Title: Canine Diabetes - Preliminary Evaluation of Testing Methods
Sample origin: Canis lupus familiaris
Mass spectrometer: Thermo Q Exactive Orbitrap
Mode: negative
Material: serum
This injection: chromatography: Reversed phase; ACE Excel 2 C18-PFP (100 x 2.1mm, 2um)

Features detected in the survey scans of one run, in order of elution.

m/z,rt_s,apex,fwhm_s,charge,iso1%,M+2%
146.0595,44,1.4e5,1,-,-,-
211.0019,45,6.4e5,4,-,-,-
547.1687,45,5.6e5,2,-,-,-
235.0091,45,4.9e5,2,-,-,-
162.0405,45,2.3e5,2,-,-,-
403.0817,45,2.1e5,2,-,-,-
240.0331,45,5.0e5,1,-,-,-
150.0228,45,4.0e5,2,-,-,-
261.0371,45,3.8e5,2,-,-,-
410.0989,45,6.4e5,2,-,-,-
381.0850,45,5.5e5,2,-,-,-
167.9974,45,4.5e5,3,-,-,-
554.1584,45,3.9e5,1,-,-,-
136.0074,45,3.6e5,2,-,-,-
382.1035,45,3.2e5,1,-,-,-
81.9778,45,1.7e5,2,-,-,-
222.0333,45,5.4e5,3,-,-,-
409.0801,45,3.3e5,2,-,-,-
125.9908,45,2.1e5,3,-,-,-
455.0865,45,1.7e5,1,-,-,-
160.0322,45,1.5e5,2,-,-,-
140.9862,45,5.1e5,3,-,-,-
447.0989,45,4.5e5,1,-,-,-
157.0273,45,2.8e5,2,-,-,-
168.9812,45,2.5e5,2,-,-,-
156.8953,45,4.8e5,3,-,-,-
128.0354,45,4.7e5,2,-,-,-
351.0739,45,3.3e5,2,-,-,-
206.0017,45,3.3e5,2,-,-,-
427.1272,45,1.3e5,1,-,-,-
131.9985,46,3.2e5,2,-,-,-
352.0934,46,2.6e5,1,-,-,-
146.8668,46,2.6e5,3,-,-,-
225.9863,46,2.5e5,2,-,-,-
130.0228,46,2.1e5,2,-,-,-
216.6930,46,2.0e5,2,-,-,-
352.0273,46,1.1e5,1,-,-,-
214.7101,46,4.2e5,1,-,-,-
294.0515,46,4.0e5,2,-,-,-
217.3625,46,3.1e5,1,-,-,-
299.0701,46,2.9e5,1,-,-,-
258.0558,46,4.6e5,2,-,-,-
305.0545,46,3.6e5,3,-,-,-
350.0302,46,2.7e5,1,-,-,-
94.9805,46,2.3e5,2,-,-,-
84.9507,46,2.3e5,1,-,-,-
275.0925,46,2.1e5,1,-,-,-
419.1780,46,2.0e5,1,-,-,-
197.0552,46,1.7e5,1,-,-,-
252.0659,46,5.8e5,2,-,-,-
170.9969,46,3.6e5,2,-,-,-
172.0729,46,2.3e5,2,-,-,-
187.1201,46,1.8e5,1,-,-,-
394.1157,46,4.8e5,1,-,-,-
167.0129,46,4.7e5,3,-,-,-
307.1150,46,4.4e5,3,-,-,-
221.9974,46,4.1e5,2,-,-,-
188.0253,46,3.0e5,1,-,-,-
256.0129,46,2.9e5,1,-,-,-
166.0348,46,2.8e5,1,-,-,-
280.1037,46,2.6e5,2,-,-,-
166.0178,46,2.5e5,2,-,-,-
171.0413,46,2.4e5,2,-,-,-
204.9796,46,2.0e5,1,-,-,-
380.0869,46,1.8e5,3,-,-,-
354.1516,46,1.7e5,2,-,-,-
223.9946,46,1.6e5,1,-,-,-
154.9283,46,1.5e5,2,-,-,-
100.9878,46,1.3e5,3,-,-,-
233.0107,47,5.6e5,1,-,-,-
290.0063,47,4.9e5,1,-,-,-
378.0892,47,4.1e5,2,-,-,-
182.9501,47,3.6e5,2,-,-,-
235.0628,47,2.5e5,1,-,-,-
285.9935,47,2.5e5,1,-,-,-
435.0439,47,2.5e5,2,-,-,-
215.3574,47,2.3e5,2,-,-,-
181.0605,47,2.2e5,3,-,-,-
343.0897,47,2.2e5,2,-,-,-
335.0231,47,2.1e5,2,-,-,-
175.0475,47,1.6e5,1,-,-,-
212.0237,47,1.6e5,2,-,-,-
254.0143,47,1.5e5,1,-,-,-
121.0506,47,1.3e5,3,-,-,-
278.0563,47,5.8e5,1,-,-,-
187.0189,47,3.4e5,5,-,-,-
194.9857,47,3.2e5,2,-,-,-
144.8696,47,3.2e5,2,-,-,-
202.0120,47,3.0e5,2,-,-,-
332.0657,47,1.5e5,1,-,-,-
184.9471,47,1.2e5,2,-,-,-
116.0464,47,1.1e5,1,-,-,-
227.0662,47,1.1e5,2,-,-,-
393.1202,47,1.1e5,1,-,-,-
164.8360,47,4.5e5,3,-,-,-
333.0592,47,4.1e5,3,-,-,-
350.0903,47,2.6e5,1,-,-,-
286.0655,47,2.3e5,1,-,-,-
193.8156,47,2.0e5,1,-,-,-
175.0851,47,1.9e5,2,-,-,-
138.8753,47,1.6e5,3,-,-,-
335.0569,47,1.5e5,2,-,-,-
204.9057,47,1.3e5,2,-,-,-
90.0274,47,1.3e5,2,-,-,-
158.8469,47,1.2e5,2,-,-,-
148.0500,47,9.5e4,1,-,-,-
181.0178,47,9.2e4,1,-,-,-
148.9438,47,5.7e5,2,-,-,-
201.8023,47,3.9e5,2,-,-,-
342.1038,47,3.5e5,1,-,-,-
346.0908,47,2.6e5,2,-,-,-
189.0518,47,2.1e5,2,-,-,-
366.0573,47,1.8e5,2,-,-,-
89.0096,47,1.5e5,1,-,-,-
154.9189,47,1.4e5,2,-,-,-
437.0416,47,1.4e5,1,-,-,-
136.8773,47,1.3e5,2,-,-,-
267.9653,47,9.6e4,1,-,-,-
275.0322,47,8.7e4,1,-,-,-
180.0337,47,6.3e5,3,-,-,-
264.0836,47,3.7e5,2,-,-,-
271.0676,47,3.4e5,2,-,-,-
162.0487,47,2.3e5,6,-,-,-
88.9653,47,1.9e5,6,-,-,-
368.0517,47,1.7e5,1,-,-,-
247.0067,47,1.7e5,2,-,-,-
485.1302,47,1.5e5,1,-,-,-
250.9718,47,1.1e5,1,-,-,-
494.1647,47,8.1e4,2,-,-,-
253.0493,48,6.2e5,3,-,-,-
134.0127,48,1.6e5,2,-,-,-
324.0944,48,9.4e4,1,-,-,-
196.8425,48,8.6e4,1,-,-,-
431.1041,48,5.0e5,4,1,19,-
188.0314,48,3.4e5,2,-,-,-
266.9812,48,3.2e5,2,-,-,-
156.0293,48,3.2e5,2,-,-,-
89.0099,48,1.9e5,6,-,-,-
194.0100,48,1.1e5,2,-,-,-
351.0575,48,1.1e5,2,-,-,-
252.9690,48,1.0e5,1,-,-,-
132.9465,48,9.4e4,1,-,-,-
238.9607,48,9.2e4,1,-,-,-
299.0615,48,8.8e4,1,-,-,-
225.0252,48,6.2e5,3,-,-,-
166.0287,48,3.6e5,2,-,-,-
132.8679,48,2.9e5,10,-,-,-
544.2503,48,2.5e5,2,1,24,35
702.2941,48,2.2e5,2,1,29,42
427.1713,48,1.5e5,2,-,-,-
111.0198,48,1.5e5,2,-,-,-
312.0893,48,1.4e5,2,-,-,-
283.1051,48,1.3e5,1,-,-,-
214.0390,48,1.0e5,3,-,-,-
144.0384,48,9.6e4,2,-,-,-
89.0763,48,9.5e4,2,-,-,-
936.4515,48,9.5e4,1,1,32,-
202.0831,48,8.8e4,2,-,-,-
102.0558,48,5.1e5,3,1,5,-
778.4066,48,1.5e5,2,1,21,39
119.9472,48,1.5e5,2,-,-,-
190.0722,48,1.2e5,3,-,-,-
196.9103,48,1.2e5,3,-,-,-
157.2430,48,1.2e5,2,-,-,-
819.3746,48,1.1e5,2,-,-,-
468.1359,48,1.0e5,1,-,-,-
297.0656,48,9.1e4,2,-,-,-
140.0101,48,3.5e5,2,-,-,-
136.8630,48,1.2e5,5,-,-,-
585.2146,48,1.1e5,1,-,-,-
895.4856,48,1.0e5,1,-,-,-
220.0322,48,8.2e4,2,-,-,-
112.0153,49,2.2e5,3,-,-,-
155.0214,49,2.1e5,2,-,-,-
530.2205,49,9.4e4,2,-,-,-
598.2690,49,9.2e4,2,-,-,-
156.8297,49,9.0e4,2,-,-,-
661.3295,49,7.9e4,2,-,-,-
149.0092,49,4.2e5,5,-,-,-
398.0934,49,1.4e5,4,-,-,-
148.0252,49,8.8e4,3,-,-,-
315.0789,49,1.2e5,1,-,-,-
274.1158,49,8.5e4,1,-,-,-
300.0395,49,2.5e5,3,-,-,-
235.0099,49,2.5e5,3,-,-,-
175.0722,49,1.9e5,3,-,-,-
127.0515,49,1.5e5,3,-,-,-
310.0775,49,1.5e5,4,-,-,-
89.0748,49,1.2e5,3,-,-,-
249.0422,49,1.1e5,2,-,-,-
296.1130,49,8.5e4,1,-,-,-
266.0876,49,8.4e4,2,-,-,-
176.0427,49,5.3e5,2,-,-,-
71.0132,49,4.3e5,4,-,-,-
184.0745,49,4.1e5,2,1,9,34
228.0644,49,1.6e5,2,-,-,-
152.9864,49,1.0e5,3,-,-,-
189.0881,50,2.7e5,2,-,-,-
88.8995,50,1.2e5,2,-,-,-
115.0037,50,4.8e5,4,-,-,-
194.1033,50,4.4e5,2,1,9,-
253.0200,50,1.4e5,4,-,-,-
310.1153,50,1.2e5,1,-,-,-
263.0614,50,8.5e4,1,-,-,-
114.0197,50,4.6e5,3,1,4,-
304.0790,50,8.1e4,3,-,-,-
273.1204,50,2.4e5,2,-,-,-
131.0099,50,1.0e5,3,-,-,-
228.0550,50,9.7e4,2,-,-,-
387.0785,50,8.7e4,3,-,-,-
369.0672,50,3.0e5,7,-,-,-
162.9775,50,2.8e5,2,-,-,-
632.2038,50,1.6e5,4,-,-,-
285.0824,50,1.3e5,2,-,-,-
164.9749,50,1.1e5,2,-,-,-
168.9345,50,9.6e4,3,-,-,-
211.0282,51,3.3e5,3,1,10,-
171.0428,51,1.6e5,2,-,-,-
264.1092,51,1.6e5,3,-,-,-
173.0072,51,1.5e5,3,-,-,-
128.9805,51,1.1e5,22,-,-,-
189.9889,51,1.0e5,2,-,-,-
180.8810,51,8.1e4,4,-,-,-
275.0538,51,2.8e5,2,-,-,-
318.9918,51,2.2e5,3,-,-,-
166.9244,51,1.3e5,4,-,-,-
216.9966,51,1.3e5,1,-,-,-
236.9709,51,1.2e5,3,-,-,-
178.8841,51,1.9e5,4,-,-,-
329.0726,51,1.6e5,2,-,-,-
239.0410,51,1.3e5,3,-,-,-
340.9739,51,1.0e5,3,-,-,-
164.9271,51,4.1e5,4,-,-,-
355.0881,51,1.9e5,7,-,-,-
184.9857,51,9.9e4,2,-,-,-
289.0698,51,7.8e4,5,-,-,-
181.0716,51,1.7e5,2,-,-,-
208.9169,51,1.2e5,3,-,-,-
255.0348,51,1.1e5,2,-,-,-
245.0057,51,1.0e5,2,-,-,-
114.0561,51,9.9e4,2,-,-,-
239.0771,51,9.8e4,3,-,-,-
299.0290,51,8.9e4,2,-,-,-
259.9859,51,8.1e4,2,-,-,-
132.9673,51,8.0e4,2,-,-,-
312.9425,52,3.5e5,4,1,10,-
401.0934,52,1.9e5,3,1,15,-
345.0609,52,1.8e5,2,-,-,-
136.9323,52,9.5e4,4,-,-,-
418.9030,52,9.0e4,3,-,-,-
143.0461,52,2.5e5,3,-,-,-
347.0747,52,2.2e5,5,1,17,29
194.9968,52,1.8e5,4,-,-,-
279.0833,52,1.6e5,2,-,-,-
357.1039,52,1.6e5,3,-,-,-
317.0392,52,1.1e5,2,-,-,-
142.9960,52,7.9e4,2,-,-,-
257.1256,52,1.0e5,2,-,-,-
387.1143,52,3.4e5,6,1,16,-
341.1086,52,1.1e5,8,-,-,-
276.0658,53,5.0e5,3,1,14,-
287.0519,53,3.0e5,3,1,19,-
216.9922,53,2.9e5,3,-,-,-
173.0023,53,2.3e5,3,1,11,-
210.0440,53,2.2e5,3,-,-,-
159.0775,53,4.9e5,2,1,8,-
215.1399,53,3.6e5,2,1,11,-
310.1255,53,1.5e5,3,-,-,-
262.1044,53,1.1e5,2,-,-,-
111.0198,53,9.7e4,4,-,-,-
173.0567,53,7.9e4,2,-,-,-
224.1039,53,2.3e5,2,-,-,-
472.1781,53,1.2e5,3,1,26,-
343.9946,53,8.8e4,2,-,-,-
249.9911,53,8.5e4,3,-,-,-
355.0665,53,8.1e4,2,-,-,-
154.0622,54,3.3e5,2,-,-,-
190.0178,54,2.9e5,3,-,-,-
133.0810,54,2.4e5,2,-,-,-
260.0199,54,2.4e5,3,-,-,-
559.2470,54,1.6e5,1,1,20,25
744.3352,54,1.4e5,2,-,-,-
613.2658,54,1.2e5,2,1,25,-
242.0393,54,5.2e5,3,1,7,-
220.0573,54,4.7e5,2,1,10,-
351.1268,54,2.1e5,2,-,-,-
150.0229,54,2.0e5,2,-,-,-
392.2010,54,1.9e5,2,-,-,-
131.0592,54,1.9e5,2,-,-,-
690.3167,54,1.8e5,2,1,32,41
174.0519,54,1.8e5,2,-,-,-
134.0282,54,1.3e5,2,-,-,-
364.0996,54,1.1e5,3,-,-,-
267.0720,54,9.6e4,4,-,-,-
177.0040,54,9.3e4,4,-,-,-
654.3398,54,8.2e4,1,-,-,-
310.0527,54,3.8e5,2,-,-,-
149.0025,54,1.3e5,3,-,-,-
264.0472,54,1.1e5,2,-,-,-
441.1222,54,8.5e4,2,-,-,-
88.9651,54,1.8e5,3,-,-,-
186.9554,54,1.0e5,3,-,-,-
345.0836,54,1.0e5,2,-,-,-
89.0112,54,1.3e5,1,-,-,-
256.0551,54,9.6e4,2,-,-,-
304.0098,54,8.1e4,3,-,-,-
152.0439,55,2.0e5,2,-,-,-
234.0725,55,1.0e5,1,-,-,-
145.0982,55,2.5e5,4,-,-,-
290.0879,55,1.8e5,3,1,16,-
224.0806,55,1.4e5,3,-,-,-
288.1060,55,1.4e5,2,-,-,-
246.0626,55,1.2e5,2,-,-,-
132.9951,55,7.9e4,5,-,-,-
380.0831,55,1.3e5,3,-,-,-
243.0276,55,1.0e5,2,-,-,-
161.0092,55,8.5e4,6,-,-,-
89.0747,55,8.5e4,1,-,-,-
223.0239,55,6.6e5,2,1,5,32
112.0516,55,2.8e5,3,-,-,-
291.0581,55,2.4e5,2,1,12,-
130.9986,55,1.2e5,3,-,-,-
114.0310,55,1.0e5,2,-,-,-
148.0281,55,9.2e4,1,-,-,-
182.0458,55,1.9e5,2,-,-,-
256.0915,55,1.3e5,3,-,-,-
203.0672,55,1.3e5,4,-,-,-
158.0336,55,8.0e4,2,-,-,-
170.9911,55,7.8e4,3,-,-,-
291.1673,56,4.2e5,2,1,11,-
278.0994,56,1.7e5,3,-,-,-
307.0893,56,1.0e5,2,-,-,-
318.1417,56,1.3e5,2,-,-,-
349.2091,56,1.1e5,2,-,-,-
208.9857,56,5.1e5,2,1,7,29
264.1087,56,4.4e5,2,1,13,-
368.0834,56,1.6e5,3,1,18,-
348.0604,56,1.1e5,3,-,-,-
174.0771,56,8.6e4,2,-,-,-
104.0352,56,8.4e4,3,-,-,-
264.0617,56,8.3e4,3,-,-,-
501.1938,56,5.9e5,2,1,20,5
662.2991,56,1.4e5,1,1,24,-
357.1795,56,1.2e5,2,1,12,30
318.0802,56,8.2e4,3,-,-,-
142.9986,57,2.9e5,3,-,-,-
263.0043,57,1.9e5,2,-,-,-
367.2084,57,1.6e5,2,1,18,-
175.0247,57,1.6e5,3,-,-,-
528.3138,57,1.2e5,1,1,31,-
572.3033,57,8.7e4,2,-,-,-
173.0090,57,5.6e5,3,1,7,-
99.0085,57,3.5e5,2,-,-,-
293.0509,57,3.2e5,2,1,14,-
258.0641,57,2.7e5,3,1,8,-
274.0907,57,2.2e5,3,-,-,-
362.0704,57,2.1e5,3,-,-,-
219.0144,57,1.8e5,3,-,-,-
327.1229,57,1.5e5,2,-,-,-
111.0087,57,1.4e5,3,-,-,-
237.0250,57,1.2e5,3,-,-,-
321.0462,57,1.1e5,2,-,-,-
339.0567,57,1.1e5,2,-,-,-
308.1344,57,8.3e4,2,-,-,-
311.0619,57,3.7e5,3,1,10,-
417.1182,57,1.1e5,2,-,-,-
280.1400,57,3.6e5,3,1,12,-
355.1543,57,2.4e5,2,-,-,-
445.1497,58,2.1e5,2,1,17,-
245.0411,58,1.2e5,2,-,-,-
277.9951,58,1.2e5,3,-,-,-
79.9566,58,1.1e5,3,-,-,-
89.0751,58,9.2e4,2,-,-,-
247.0628,58,2.1e5,3,-,-,-
136.0073,58,9.0e4,2,-,-,-
468.0308,58,8.2e4,3,-,-,-
306.0267,58,2.6e5,3,1,13,-
284.0444,58,2.3e5,2,1,10,-
262.0366,58,1.3e5,2,-,-,-
261.0591,58,7.9e4,3,-,-,-
151.0070,58,1.4e5,4,-,-,-
307.0531,59,2.1e5,3,-,-,-
188.0676,59,1.2e5,3,-,-,-
278.0628,59,8.7e4,3,-,-,-
100.9458,59,4.7e5,10,-,-,-
102.0194,59,2.9e5,3,-,-,-
253.0342,59,1.1e5,2,-,-,-
124.0074,59,3.9e5,3,-,-,-
155.0020,59,2.3e5,3,-,-,-
196.0285,59,3.4e5,2,1,6,7
231.0121,59,2.4e5,4,1,10,-
248.9928,59,1.2e5,3,-,-,-
145.0618,59,8.2e4,3,-,-,-
197.8079,59,2.4e5,6,-,-,-
283.1033,59,1.2e5,6,-,-,-
217.0157,59,1.1e5,2,-,-,-
187.0223,60,4.0e5,4,1,6,-
176.9935,60,2.0e5,4,-,-,-
280.1036,60,2.0e5,2,-,-,-
199.8050,60,1.1e5,6,-,-,-
